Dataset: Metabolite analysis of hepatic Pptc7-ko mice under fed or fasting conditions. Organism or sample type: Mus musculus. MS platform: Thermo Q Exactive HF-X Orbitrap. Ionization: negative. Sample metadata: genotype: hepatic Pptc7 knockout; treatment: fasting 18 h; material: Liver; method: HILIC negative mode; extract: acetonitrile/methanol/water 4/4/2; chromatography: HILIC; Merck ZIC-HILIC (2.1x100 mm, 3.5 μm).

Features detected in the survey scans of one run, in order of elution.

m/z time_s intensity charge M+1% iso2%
172.8100 1062 1.2e6 - - -
140.9075 1062 7.8e5 - - -
155.1280 1062 6.7e5 - - -
232.6943 1062 6.2e5 - - -
173.1069 1062 5.2e5 - - -
209.9336 1064 1.2e6 - - -
154.9669 1066 6.6e5 - - -
155.0355 1067 7.8e5 - - -
172.9978 1067 5.9e5 - - -
234.9755 1069 1.9e6 - - -
234.9284 1069 1.6e6 - - -
510.8098 1070 2.0e6 - - -
370.9223 1070 1.2e6 - - -
84.9501 1072 1.3e6 - - -
154.9665 1073 7.2e5 - - -
140.9852 1073 1.0e6 - - -
91.0291 1075 1.0e6 - - -
140.9852 1075 9.5e5 - - -
155.1243 1078 1.2e6 - - -
76.9689 1078 9.8e5 - - -
173.1027 1078 8.5e5 - - -
141.1232 1078 5.8e5 - - -
154.8756 1079 1.6e6 - - -
172.8096 1079 1.3e6 - - -
140.9073 1079 8.0e5 - - -
232.6936 1079 6.8e5 - - -
172.9977 1079 5.7e5 - - -
84.9501 1080 1.4e6 - - -
511.8091 1080 5.7e5 - - -
120.0373 1080 1.0e6 - - -
91.0291 1082 9.5e5 - - -
103.0390 1083 1.2e6 - - -
140.9853 1083 1.2e6 - - -
173.1027 1088 5.3e5 - - -
155.1245 1089 6.5e5 - - -
84.9501 1091 1.3e6 - - -
155.1280 1091 6.1e5 - - -
155.0370 1091 7.5e5 - - -
172.9990 1091 5.6e5 - - -
232.6939 1092 5.4e5 - - -
